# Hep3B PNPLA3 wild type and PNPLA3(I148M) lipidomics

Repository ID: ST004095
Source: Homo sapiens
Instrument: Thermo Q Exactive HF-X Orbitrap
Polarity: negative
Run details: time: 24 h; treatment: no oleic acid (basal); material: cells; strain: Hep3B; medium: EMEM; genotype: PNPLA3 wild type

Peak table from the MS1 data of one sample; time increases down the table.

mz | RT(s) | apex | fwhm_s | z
790.968 | 713 | 8.4e4 | 10 | -
735.518 | 713 | 7.0e4 | 9 | -
1598.139 | 714 | 8.9e4 | 7 | 1
790.142 | 714 | 8.4e4 | 10 | -
1637.155 | 714 | 7.8e4 | 10 | -
1099.271 | 714 | 1.3e5 | 11 | 1
920.517 | 714 | 1.1e5 | 15 | -
223.028 | 714 | 8.7e4 | 9 | -
790.164 | 714 | 8.4e4 | 9 | -
862.597 | 714 | 7.3e4 | 8 | -
837.586 | 714 | 6.7e4 | 24 | -
1493.128 | 714 | 6.7e4 | 4 | -
280.983 | 714 | 5.8e4 | 38 | -
794.571 | 715 | 1.9e5 | 18 | -
922.578 | 715 | 1.8e5 | 19 | 1
921.568 | 715 | 1.3e5 | 16 | -
708.546 | 716 | 2.4e5 | 6 | -
843.537 | 716 | 6.8e4 | 8 | -
426.403 | 716 | 4.6e4 | 5 | -
875.563 | 717 | 1.7e5 | 22 | 1
1638.163 | 717 | 9.7e4 | 10 | -
1486.084 | 717 | 9.2e4 | 16 | 1
1522.094 | 717 | 8.3e4 | 8 | 1
870.483 | 717 | 6.2e4 | 4 | -
1510.084 | 718 | 2.2e5 | 9 | 1
857.601 | 718 | 1.9e5 | 17 | -
1524.099 | 718 | 1.5e5 | 8 | -
1517.128 | 718 | 1.5e5 | 9 | 1
1537.116 | 718 | 1.3e5 | 14 | -
810.565 | 718 | 1.0e5 | 13 | -
756.554 | 718 | 9.0e4 | 12 | -
482.466 | 718 | 6.0e4 | 5 | -
770.723 | 719 | 1.6e5 | 8 | -
758.399 | 719 | 1.3e5 | 10 | -
462.322 | 719 | 7.4e4 | 7 | -
1579.075 | 719 | 7.3e4 | 5 | -
962.469 | 719 | 7.0e4 | 7 | -
1496.066 | 719 | 5.8e4 | 8 | -
329.233 | 719 | 4.8e4 | 9 | -
1548.103 | 720 | 2.1e5 | 10 | 1
1506.054 | 720 | 1.3e5 | 7 | 1
743.595 | 720 | 9.5e4 | 46 | -
1552.039 | 720 | 8.5e4 | 3 | -
1468.035 | 720 | 8.3e4 | 3 | -
1572.104 | 720 | 7.9e4 | 8 | 1
1223.762 | 720 | 7.7e4 | 3 | -
879.513 | 720 | 7.3e4 | 7 | -
294.179 | 720 | 7.0e4 | 24 | -
1555.053 | 720 | 6.2e4 | 6 | -
236.930 | 720 | 5.7e4 | 8 | -
511.473 | 720 | 5.1e4 | 27 | -
1530.051 | 721 | 3.1e5 | 6 | 1
894.481 | 721 | 2.3e5 | 10 | 1
900.498 | 721 | 2.0e5 | 11 | -
1653.095 | 721 | 1.5e5 | 6 | 1
811.576 | 721 | 1.0e5 | 41 | -
760.551 | 721 | 7.9e4 | 10 | -
297.153 | 721 | 7.1e4 | 34 | -
748.615 | 721 | 6.1e4 | 18 | -
474.286 | 721 | 5.7e4 | 20 | -
798.530 | 721 | 1.6e5 | 12 | -
425.400 | 721 | 1.6e5 | 63 | -
672.497 | 721 | 9.6e4 | 7 | -
848.485 | 721 | 6.7e4 | 10 | -
523.510 | 721 | 5.1e4 | 7 | -
244.985 | 722 | 1.3e5 | 65 | -
770.495 | 722 | 1.1e5 | 10 | -
719.586 | 722 | 9.2e4 | 23 | -
313.238 | 722 | 6.8e4 | 14 | -
1479.873 | 722 | 6.7e4 | 4 | -
744.597 | 722 | 5.4e4 | 8 | -
249.978 | 723 | 1.4e5 | 54 | -
901.502 | 723 | 1.2e5 | 10 | -
868.598 | 723 | 8.2e4 | 16 | -
796.511 | 725 | 1.7e5 | 11 | 1
214.431 | 725 | 1.5e5 | 23 | -
736.551 | 725 | 9.1e4 | 17 | -
920.518 | 725 | 5.5e4 | 7 | -
227.092 | 725 | 4.8e4 | 25 | -
862.598 | 725 | 4.6e4 | 14 | -
884.564 | 726 | 1.5e5 | 34 | -
908.563 | 726 | 6.6e4 | 14 | -
219.878 | 726 | 6.0e4 | 4 | -
226.966 | 726 | 5.2e4 | 4 | -
215.128 | 726 | 5.1e4 | 18 | -
965.551 | 726 | 5.1e4 | 3 | -
681.615 | 726 | 4.9e4 | 10 | -
933.579 | 726 | 4.9e4 | 9 | -
211.097 | 727 | 4.9e4 | 28 | -
825.634 | 727 | 2.9e5 | 11 | 1
867.595 | 727 | 2.4e5 | 24 | -
242.943 | 727 | 1.8e5 | 32 | -
848.544 | 727 | 1.5e5 | 10 | -
454.435 | 727 | 6.6e4 | 21 | -
555.498 | 727 | 4.6e4 | 5 | -
650.808 | 727 | 4.0e4 | 7 | -
757.646 | 728 | 2.6e5 | 10 | 1
696.488 | 728 | 1.7e5 | 8 | 1
844.532 | 728 | 1.1e5 | 18 | -
847.530 | 728 | 9.8e4 | 6 | -
1498.082 | 728 | 8.5e4 | 10 | -
889.502 | 728 | 8.0e4 | 6 | -
397.368 | 728 | 6.8e4 | 20 | -
243.160 | 728 | 4.4e4 | 16 | -
285.207 | 728 | 3.8e4 | 18 | -
668.548 | 729 | 2.8e5 | 9 | 1
1275.794 | 729 | 1.5e5 | 7 | 1
582.775 | 729 | 7.9e4 | 7 | -
582.259 | 729 | 7.9e4 | 7 | -
241.996 | 729 | 7.8e4 | 30 | -
1290.034 | 729 | 6.7e4 | 3 | -
651.468 | 729 | 6.4e4 | 5 | -
926.534 | 729 | 5.8e4 | 18 | -
608.506 | 729 | 5.1e4 | 6 | -
871.551 | 729 | 5.0e4 | 8 | -
271.228 | 729 | 4.6e4 | 20 | -
774.638 | 729 | 4.5e4 | 18 | -
467.447 | 730 | 1.5e5 | 41 | -
882.481 | 730 | 9.0e4 | 7 | -
236.105 | 730 | 7.7e4 | 30 | -
816.511 | 730 | 5.5e4 | 6 | 1
752.911 | 730 | 5.2e4 | 5 | -
720.590 | 730 | 5.1e4 | 21 | -
359.071 | 730 | 5.1e4 | 19 | -
758.575 | 730 | 4.6e4 | 5 | -
888.497 | 731 | 1.6e5 | 5 | -
934.647 | 731 | 1.1e5 | 8 | -
846.528 | 731 | 9.1e4 | 10 | -
1499.087 | 731 | 8.1e4 | 8 | -
876.499 | 731 | 6.3e4 | 10 | -
578.435 | 731 | 5.4e4 | 6 | -
312.172 | 731 | 4.2e4 | 20 | -
762.600 | 732 | 2.0e5 | 26 | -
570.510 | 732 | 1.5e5 | 7 | 1
816.520 | 732 | 7.1e4 | 6 | 1
499.435 | 732 | 6.8e4 | 20 | -
495.478 | 732 | 6.6e4 | 39 | -
1566.070 | 732 | 5.7e4 | 5 | -
743.633 | 732 | 4.6e4 | 19 | -
297.243 | 732 | 3.9e4 | 16 | -
482.466 | 732 | 3.8e4 | 20 | -
845.534 | 732 | 3.8e4 | 13 | -
439.415 | 733 | 1.9e5 | 36 | -
896.499 | 733 | 1.6e5 | 12 | 1
1122.715 | 733 | 1.5e5 | 9 | 1
737.678 | 733 | 1.2e5 | 6 | 1
805.665 | 733 | 1.1e5 | 6 | 1
638.498 | 733 | 1.0e5 | 6 | -
482.335 | 733 | 7.4e4 | 8 | -
964.485 | 733 | 7.4e4 | 15 | -
788.590 | 733 | 6.9e4 | 9 | -
831.647 | 733 | 6.0e4 | 16 | -
311.223 | 733 | 5.6e4 | 10 | -
645.150 | 733 | 4.2e4 | 15 | -
762.538 | 734 | 2.5e5 | 15 | 1
777.634 | 734 | 2.5e5 | 27 | -
735.581 | 734 | 1.6e5 | 32 | -
859.589 | 734 | 1.2e5 | 10 | 1
295.228 | 734 | 4.3e4 | 14 | -
1596.119 | 734 | 4.3e4 | 11 | 1
288.936 | 734 | 4.1e4 | 13 | -
203.141 | 734 | 4.0e4 | 9 | -
763.602 | 734 | 1.5e5 | 14 | 1
742.632 | 734 | 8.6e4 | 28 | -
967.553 | 734 | 5.6e4 | 4 | -
791.604 | 734 | 4.5e4 | 4 | -
1558.102 | 734 | 4.3e4 | 5 | -
203.136 | 734 | 4.2e4 | 8 | -
902.514 | 735 | 2.9e5 | 11 | 1
880.532 | 735 | 2.6e5 | 10 | 1
875.566 | 735 | 2.1e5 | 11 | 1
970.502 | 735 | 8.6e4 | 14 | 1
1038.489 | 735 | 5.5e4 | 11 | -
229.144 | 735 | 5.5e4 | 5 | -
965.489 | 735 | 4.4e4 | 9 | -
812.988 | 735 | 4.2e4 | 7 | -
948.512 | 735 | 4.0e4 | 7 | -
721.585 | 735 | 3.6e4 | 11 | -
407.169 | 736 | 7.6e4 | 25 | -
715.612 | 736 | 7.2e4 | 29 | -
1452.857 | 736 | 5.2e4 | 4 | 1
805.839 | 736 | 5.2e4 | 7 | -
1032.473 | 736 | 4.9e4 | 11 | -
819.336 | 736 | 4.7e4 | 8 | -
1626.090 | 736 | 4.3e4 | 8 | 1
769.571 | 737 | 1.3e5 | 17 | 1
481.462 | 737 | 1.1e5 | 40 | -
931.627 | 737 | 6.2e4 | 8 | -
725.513 | 737 | 5.0e4 | 9 | -
1410.847 | 738 | 6.8e4 | 9 | 1
212.910 | 738 | 4.5e4 | 13 | -
226.978 | 739 | 2.2e5 | 16 | -
299.919 | 739 | 1.4e5 | 16 | -
300.096 | 739 | 8.6e4 | 18 | -
226.966 | 739 | 7.0e4 | 18 | -
661.481 | 739 | 4.6e4 | 7 | -
271.016 | 740 | 8.4e4 | 15 | -
930.623 | 740 | 6.5e4 | 17 | -
264.934 | 740 | 5.2e4 | 19 | -
827.640 | 740 | 3.8e4 | 10 | -
958.533 | 740 | 3.8e4 | 7 | 1
757.556 | 740 | 3.7e4 | 12 | -
798.526 | 740 | 3.6e4 | 10 | -
687.497 | 741 | 1.9e5 | 12 | -
795.636 | 741 | 1.1e5 | 24 | -
1249.779 | 741 | 6.4e4 | 5 | 1
310.931 | 741 | 5.7e4 | 12 | -
384.935 | 741 | 5.3e4 | 7 | -
316.948 | 741 | 4.1e4 | 15 | -
1233.785 | 741 | 3.7e4 | 8 | -
329.033 | 741 | 9.6e4 | 19 | -
304.914 | 741 | 5.5e4 | 26 | -
645.450 | 741 | 5.3e4 | 14 | -
961.666 | 741 | 5.2e4 | 4 | -
232.986 | 741 | 4.3e4 | 13 | -
1275.793 | 741 | 4.1e4 | 5 | -
228.905 | 741 | 4.1e4 | 12 | -
555.498 | 741 | 4.0e4 | 16 | -
864.498 | 741 | 3.8e4 | 9 | -
698.514 | 742 | 6.7e4 | 8 | -
690.508 | 742 | 5.5e4 | 8 | 1
1032.538 | 742 | 3.8e4 | 10 | -
755.543 | 743 | 2.6e5 | 10 | 1
910.579 | 743 | 5.5e4 | 9 | -
784.513 | 743 | 3.6e4 | 12 | -
898.569 | 744 | 6.6e4 | 8 | -
236.930 | 744 | 5.4e4 | 7 | -
822.526 | 744 | 4.1e4 | 7 | -
724.530 | 745 | 9.9e4 | 6 | -
990.565 | 745 | 4.6e4 | 10 | -
1463.881 | 745 | 3.9e4 | 5 | -
1207.768 | 746 | 2.3e5 | 6 | 1
911.573 | 746 | 1.2e5 | 5 | -
964.550 | 746 | 8.8e4 | 13 | 1
905.558 | 746 | 4.8e4 | 5 | -
979.562 | 746 | 4.4e4 | 5 | -
788.581 | 747 | 6.0e4 | 7 | -
841.626 | 747 | 5.4e4 | 14 | -
762.567 | 748 | 1.9e5 | 11 | 1
808.511 | 748 | 1.7e5 | 7 | 1
562.520 | 748 | 1.5e5 | 6 | -
981.570 | 748 | 1.3e5 | 4 | -
948.592 | 748 | 1.3e5 | 6 | -
319.116 | 748 | 4.5e4 | 5 | -
946.580 | 749 | 2.3e5 | 5 | -
1501.102 | 749 | 7.4e4 | 4 | -
1509.159 | 749 | 2.5e5 | 5 | 1
1562.135 | 749 | 1.2e5 | 6 | -
779.631 | 750 | 3.2e5 | 4 | 3
892.541 | 750 | 2.0e5 | 7 | -
1612.152 | 750 | 1.3e5 | 5 | 1
1580.108 | 751 | 1.9e5 | 7 | 1
1647.138 | 751 | 1.9e5 | 6 | 1
862.520 | 751 | 1.3e5 | 6 | -
955.555 | 751 | 1.3e5 | 4 | -
1606.122 | 752 | 2.4e5 | 12 | 1
785.946 | 752 | 1.7e5 | 5 | -
302.828 | 752 | 1.6e5 | 18 | -
769.542 | 752 | 1.3e5 | 10 | -
222.878 | 755 | 1.1e5 | 12 | -
804.717 | 756 | 3.3e5 | 12 | -
744.592 | 756 | 1.7e5 | 10 | -
201.394 | 756 | 2.3e5 | 17 | -
1576.131 | 756 | 2.0e5 | 7 | -
805.143 | 757 | 3.0e5 | 10 | -
302.833 | 757 | 1.8e5 | 10 | -
805.390 | 757 | 1.7e5 | 7 | -
744.525 | 757 | 1.5e5 | 9 | -
811.311 | 758 | 2.2e5 | 10 | -
821.568 | 759 | 3.2e5 | 21 | -
812.283 | 759 | 3.1e5 | 15 | -
747.564 | 759 | 2.1e5 | 21 | -
201.400 | 759 | 2.0e5 | 16 | -
439.415 | 759 | 1.9e5 | 21 | -
807.541 | 759 | 1.8e5 | 9 | -
1577.138 | 759 | 1.8e5 | 8 | -
941.553 | 759 | 1.5e5 | 11 | -
918.555 | 760 | 3.1e5 | 17 | 1
886.610 | 760 | 2.8e5 | 10 | -
798.959 | 760 | 2.7e5 | 16 | -
901.582 | 760 | 1.6e5 | 3 | -
483.442 | 760 | 1.2e5 | 8 | -
771.573 | 761 | 2.8e5 | 17 | -
940.604 | 761 | 1.5e5 | 6 | -
804.410 | 762 | 2.7e5 | 8 | -
1617.182 | 762 | 1.8e5 | 14 | -
425.400 | 762 | 1.5e5 | 7 | -
940.551 | 763 | 3.3e5 | 24 | -
936.539 | 763 | 1.7e5 | 4 | -
649.514 | 763 | 3.1e5 | 12 | 1
1593.177 | 763 | 2.4e5 | 15 | -
900.586 | 763 | 1.7e5 | 12 | -
964.632 | 764 | 2.1e5 | 4 | -
822.567 | 764 | 1.7e5 | 10 | -
244.985 | 764 | 1.3e5 | 11 | -
793.630 | 765 | 2.7e5 | 21 | -
963.628 | 765 | 2.1e5 | 10 | -
1450.083 | 765 | 1.9e5 | 11 | 1
1598.130 | 765 | 1.8e5 | 7 | -
1623.140 | 765 | 1.2e5 | 4 | 1
830.501 | 766 | 2.2e5 | 12 | -
1233.782 | 766 | 1.4e5 | 7 | -
652.515 | 766 | 1.3e5 | 4 | -
214.135 | 767 | 1.3e5 | 16 | -
889.540 | 767 | 1.2e5 | 8 | -
869.604 | 767 | 1.0e5 | 7 | -
710.967 | 768 | 2.0e5 | 8 | -
760.514 | 768 | 1.5e5 | 16 | -
727.647 | 768 | 1.3e5 | 20 | -
716.185 | 768 | 1.2e5 | 9 | -
888.577 | 769 | 2.2e5 | 11 | -
722.148 | 769 | 2.0e5 | 8 | -
805.999 | 769 | 1.8e5 | 4 | -
1571.106 | 769 | 1.7e5 | 10 | -
248.973 | 769 | 1.5e5 | 17 | -
1544.086 | 769 | 1.4e5 | 8 | 1
793.581 | 770 | 3.1e5 | 5 | -
742.913 | 770 | 1.4e5 | 4 | -
960.551 | 770 | 1.3e5 | 7 | -
214.429 | 770 | 2.6e5 | 8 | -
846.480 | 770 | 2.3e5 | 10 | 1
804.177 | 770 | 1.9e5 | 4 | -
883.616 | 770 | 1.1e5 | 10 | -
483.442 | 771 | 1.1e5 | 13 | -
879.517 | 771 | 1.0e5 | 4 | -
1570.102 | 772 | 2.0e5 | 10 | -
799.550 | 772 | 1.4e5 | 4 | -
762.530 | 772 | 1.4e5 | 10 | -
242.943 | 772 | 1.3e5 | 16 | -
736.680 | 772 | 1.3e5 | 7 | -
1075.883 | 773 | 2.0e5 | 7 | 1
1487.086 | 773 | 1.7e5 | 7 | 1
800.547 | 773 | 1.3e5 | 11 | -
805.167 | 773 | 1.0e5 | 6 | -
1529.129 | 774 | 2.5e5 | 19 | 1
872.498 | 774 | 1.9e5 | 9 | 1
826.501 | 774 | 9.1e4 | 4 | -
1614.167 | 775 | 1.6e5 | 10 | 1
1640.180 | 775 | 8.8e4 | 4 | -
878.513 | 776 | 2.1e5 | 7 | -
816.574 | 776 | 2.0e5 | 19 | -
818.594 | 777 | 2.3e5 | 5 | -
860.543 | 777 | 2.1e5 | 5 | 1
1174.291 | 777 | 1.8e5 | 7 | 1
249.978 | 777 | 1.4e5 | 19 | -
425.400 | 777 | 1.4e5 | 12 | -
1097.860 | 778 | 2.9e5 | 10 | -
1044.856 | 778 | 2.4e5 | 13 | -
1017.837 | 778 | 1.5e5 | 3 | -
915.593 | 780 | 2.5e5 | 10 | -
1750.406 | 780 | 1.9e5 | 4 | -
772.802 | 781 | 3.0e5 | 11 | -
760.352 | 781 | 2.8e5 | 6 | -
850.501 | 782 | 3.2e5 | 11 | 1
767.697 | 782 | 2.8e5 | 8 | -
302.827 | 782 | 1.4e5 | 17 | -
1595.105 | 782 | 1.4e5 | 12 | -
1500.099 | 783 | 2.1e5 | 10 | 1
701.584 | 783 | 1.8e5 | 34 | -
818.559 | 784 | 2.3e5 | 4 | -
1075.885 | 784 | 1.7e5 | 9 | -
303.233 | 784 | 1.6e5 | 9 | -
710.650 | 784 | 1.5e5 | 22 | -
789.506 | 784 | 1.5e5 | 3 | -
801.564 | 784 | 1.4e5 | 10 | -
439.415 | 784 | 2.5e5 | 49 | -
1559.081 | 784 | 1.6e5 | 6 | -
481.332 | 785 | 1.8e5 | 20 | -
473.282 | 786 | 1.8e5 | 16 | -
766.388 | 786 | 1.5e5 | 5 | -
829.582 | 786 | 1.3e5 | 36 | -
483.442 | 786 | 8.7e4 | 33 | -
236.105 | 786 | 7.8e4 | 18 | -
214.431 | 787 | 1.4e5 | 10 | -
846.548 | 788 | 1.6e5 | 28 | -
652.513 | 788 | 1.4e5 | 6 | -
784.512 | 788 | 1.1e5 | 8 | 1
802.614 | 788 | 8.0e4 | 15 | -
1564.150 | 788 | 5.4e4 | 18 | -
1327.809 | 789 | 1.1e5 | 6 | -
206.972 | 789 | 1.1e5 | 83 | -
1002.521 | 789 | 6.0e4 | 6 | -
311.223 | 789 | 5.8e4 | 11 | -
455.411 | 789 | 5.4e4 | 27 | -
839.604 | 789 | 4.1e4 | 7 | -
704.523 | 790 | 1.3e5 | 8 | -
878.590 | 790 | 8.9e4 | 27 | -
928.530 | 790 | 8.8e4 | 3 | -
1616.181 | 790 | 5.5e4 | 14 | -
313.238 | 790 | 4.7e4 | 44 | -
990.565 | 790 | 4.9e4 | 4 | -
215.129 | 790 | 4.7e4 | 20 | -
940.550 | 791 | 1.5e5 | 29 | 1
645.449 | 791 | 5.2e4 | 7 | -
760.515 | 792 | 1.2e5 | 45 | -
1617.186 | 792 | 5.7e4 | 8 | -
853.579 | 792 | 5.5e4 | 28 | -
462.323 | 792 | 5.0e4 | 16 | -
285.207 | 792 | 3.9e4 | 18 | -
960.550 | 793 | 1.2e5 | 19 | -
